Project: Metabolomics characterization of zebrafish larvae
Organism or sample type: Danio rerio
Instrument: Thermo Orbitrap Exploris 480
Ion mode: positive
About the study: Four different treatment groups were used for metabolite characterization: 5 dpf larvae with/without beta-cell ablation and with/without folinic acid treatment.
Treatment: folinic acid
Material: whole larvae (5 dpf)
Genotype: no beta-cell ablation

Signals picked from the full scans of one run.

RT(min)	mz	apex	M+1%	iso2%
2.44	153.091	1.0e5	-	-
2.44	244.227	1.0e5	-	-
2.44	310.168	9.5e4	-	-
2.44	814.559	9.2e4	-	-
2.44	346.187	8.5e4	-	-
2.44	195.102	7.8e4	-	-
2.44	329.232	7.7e4	-	-
2.44	296.152	7.7e4	-	-
2.44	634.416	7.5e4	-	-
2.45	316.212	3.9e5	-	-
2.45	324.238	2.8e5	-	-
2.45	752.515	2.4e5	44	-
2.45	446.095	2.3e5	-	-
2.45	572.437	1.6e5	-	-
2.45	616.464	1.6e5	-	-
2.45	344.134	1.5e5	-	-
2.45	430.280	1.3e5	-	-
2.45	169.122	1.1e5	-	-
2.45	285.170	9.8e4	-	-
2.45	720.526	9.3e4	-	-
2.45	115.075	8.5e4	-	-
2.45	213.148	8.3e4	-	-
2.45	797.545	8.2e4	-	-
2.45	706.510	7.4e4	-	-
2.46	230.211	5.1e5	18	-
2.46	290.196	1.5e5	-	-
2.46	198.149	1.5e5	-	-
2.47	442.338	3.5e5	-	-
2.47	202.144	2.3e5	-	-
2.47	263.164	2.0e5	-	-
2.47	213.112	1.7e5	-	-
2.47	77.038	1.6e5	-	-
2.47	180.102	1.4e5	-	-
2.47	346.223	1.1e5	-	-
2.47	170.118	9.3e4	-	-
2.47	660.490	7.7e4	-	-
2.47	240.160	7.1e4	-	-
2.48	359.236	3.5e5	36	-
2.48	517.331	2.9e5	-	-
2.48	293.150	2.7e5	32	-
2.48	313.085	2.7e5	-	-
2.48	782.496	2.6e5	58	-
2.48	208.170	1.9e5	-	-
2.48	474.307	1.6e5	-	-
2.48	317.114	1.6e5	-	-
2.48	620.365	1.4e5	-	-
2.48	254.212	1.4e5	-	-
2.48	340.233	9.1e4	-	-
2.48	187.133	8.0e4	-	-
2.48	852.604	7.3e4	-	-
2.49	303.073	3.0e5	-	-
2.49	319.068	2.3e5	-	-
2.49	796.543	1.9e5	-	-
2.49	201.015	1.5e5	-	-
2.49	185.038	1.4e5	-	-
2.49	247.094	9.0e4	-	-
2.49	501.359	9.0e4	-	-
2.49	866.620	8.6e4	-	-
2.50	898.544	4.8e5	48	-
2.50	77.039	4.1e5	-	-
2.50	290.160	3.8e5	-	-
2.50	274.111	3.6e5	-	-
2.50	198.185	2.7e5	-	-
2.50	621.488	2.1e5	45	-
2.50	424.364	1.9e5	-	-
2.50	272.222	1.9e5	-	-
2.50	336.202	1.8e5	-	-
2.50	792.518	1.8e5	55	-
2.50	193.101	1.8e5	-	-
2.50	599.625	1.7e5	-	-
2.50	790.672	1.6e5	-	-
2.50	97.065	1.5e5	-	-
2.50	181.159	1.5e5	-	-
2.50	304.081	1.5e5	-	-
2.50	380.337	1.5e5	-	-
2.50	319.284	1.4e5	-	-
2.50	283.154	1.3e5	-	-
2.50	335.294	1.1e5	-	-
2.50	464.283	1.1e5	-	-
2.50	371.004	1.0e5	-	-
2.50	830.496	9.6e4	-	-
2.50	151.112	9.6e4	-	-
2.50	434.275	8.8e4	-	-
2.50	390.249	8.5e4	-	-
2.50	121.076	8.5e4	-	-
2.50	676.500	8.4e4	-	-
2.50	163.087	8.4e4	-	-
2.50	357.221	8.3e4	-	-
2.50	278.160	8.3e4	-	-
2.50	199.169	7.4e4	-	-
2.50	690.513	7.2e4	-	-
2.50	820.589	7.2e4	-	-
2.50	236.149	7.1e4	-	-
2.50	155.154	7.1e4	-	-
2.50	740.522	7.0e4	-	-
2.52	884.537	6.5e5	-	-
2.52	151.033	4.8e5	-	-
2.52	343.259	3.5e5	33	-
2.52	367.269	3.4e5	-	-
2.52	169.086	2.4e5	-	-
2.52	223.133	2.3e5	-	-
2.52	168.035	2.3e5	-	-
2.52	285.081	2.2e5	-	-
2.52	791.675	2.2e5	-	-
2.52	249.170	2.2e5	-	-
2.52	468.390	2.0e5	34	-
2.52	598.621	1.9e5	-	-
2.52	336.311	1.9e5	-	-
2.52	229.143	1.8e5	-	-
2.52	366.003	1.7e5	-	-
2.52	274.201	1.6e5	-	-
2.52	197.117	1.5e5	-	-
2.52	89.835	1.5e5	-	-
2.52	860.540	1.4e5	-	-
2.52	152.040	1.3e5	-	-
2.52	840.570	1.3e5	-	-
2.52	331.129	1.3e5	-	-
2.52	262.165	1.2e5	-	-
2.52	647.503	1.2e5	-	-
2.52	301.165	1.2e5	-	-
2.52	863.636	1.1e5	-	-
2.52	872.531	1.1e5	-	-
2.52	473.327	1.1e5	-	-
2.52	93.057	1.0e5	-	-
2.52	370.189	9.1e4	-	-
2.52	205.122	8.6e4	-	-
2.52	363.311	8.4e4	-	-
2.52	832.585	8.1e4	-	-
2.52	261.124	7.8e4	-	-
2.52	245.138	7.5e4	-	-
2.53	806.570	4.2e5	56	-
2.53	155.106	2.9e5	-	-
2.53	109.101	2.0e5	-	-
2.53	556.442	1.7e5	-	-
2.53	600.469	1.4e5	-	-
2.53	778.568	1.4e5	-	-
2.53	173.117	1.3e5	-	-
2.53	388.234	1.0e5	-	-
2.53	296.153	8.6e4	-	-
2.53	207.159	8.1e4	-	-
2.53	188.128	7.5e4	-	-
2.54	518.333	2.8e5	31	-
2.54	455.051	2.7e5	-	-
2.54	251.139	2.0e5	-	-
2.54	512.416	1.7e5	41	-
2.54	135.055	1.2e5	-	-
2.54	688.521	1.0e5	-	-
2.54	784.511	8.2e4	-	-
2.54	879.499	8.1e4	-	-
2.55	358.089	6.5e5	16	-
2.56	326.254	6.1e5	15	-
2.56	87.625	1.9e5	-	-
2.56	100.063	1.2e5	-	-
2.56	644.495	1.0e5	-	-
2.56	304.212	9.4e4	-	-
2.56	350.327	8.8e4	-	-
2.57	269.086	6.9e5	15	-
2.57	257.222	6.1e5	15	-
2.57	857.517	5.2e5	54	-
2.57	822.528	4.9e5	54	20
2.57	256.264	4.3e5	17	-
2.57	649.519	3.8e5	53	-
2.57	786.601	2.2e5	45	-
2.57	183.101	2.1e5	-	-
2.57	202.180	2.1e5	-	-
2.57	889.563	1.6e5	-	-
2.57	113.096	1.2e5	-	-
2.57	204.105	1.1e5	-	-
2.57	210.102	1.0e5	-	-
2.57	247.154	9.9e4	-	-
2.57	775.605	9.6e4	-	-
2.57	871.532	8.3e4	-	-
2.57	265.128	8.0e4	-	-
2.57	784.584	8.0e4	-	-
2.57	780.554	7.5e4	-	-
2.58	82.053	5.4e5	-	-
2.58	811.529	3.1e5	-	-
2.58	257.995	2.9e5	-	-
2.58	345.221	2.7e5	-	-
2.58	758.570	2.4e5	46	-
2.58	240.196	2.2e5	-	-
2.58	611.504	1.4e5	50	-
2.58	325.249	1.4e5	-	-
2.58	228.079	1.3e5	-	-
2.58	258.206	1.1e5	-	-
2.58	182.154	8.6e4	-	-
2.58	568.313	8.3e4	-	-
2.58	344.228	8.1e4	-	-
2.58	300.202	7.8e4	-	-
2.58	355.096	7.3e4	-	-
2.58	537.536	7.0e4	-	-
2.61	266.106	2.1e5	-	-
2.61	562.359	1.5e5	-	-
2.61	370.280	1.0e5	-	-
2.61	242.211	8.8e4	-	-
2.61	414.306	7.1e4	-	-
2.62	876.558	6.9e5	-	-
2.62	188.082	5.7e5	10	-
2.62	566.336	4.2e5	33	-
2.62	583.255	4.0e5	-	-
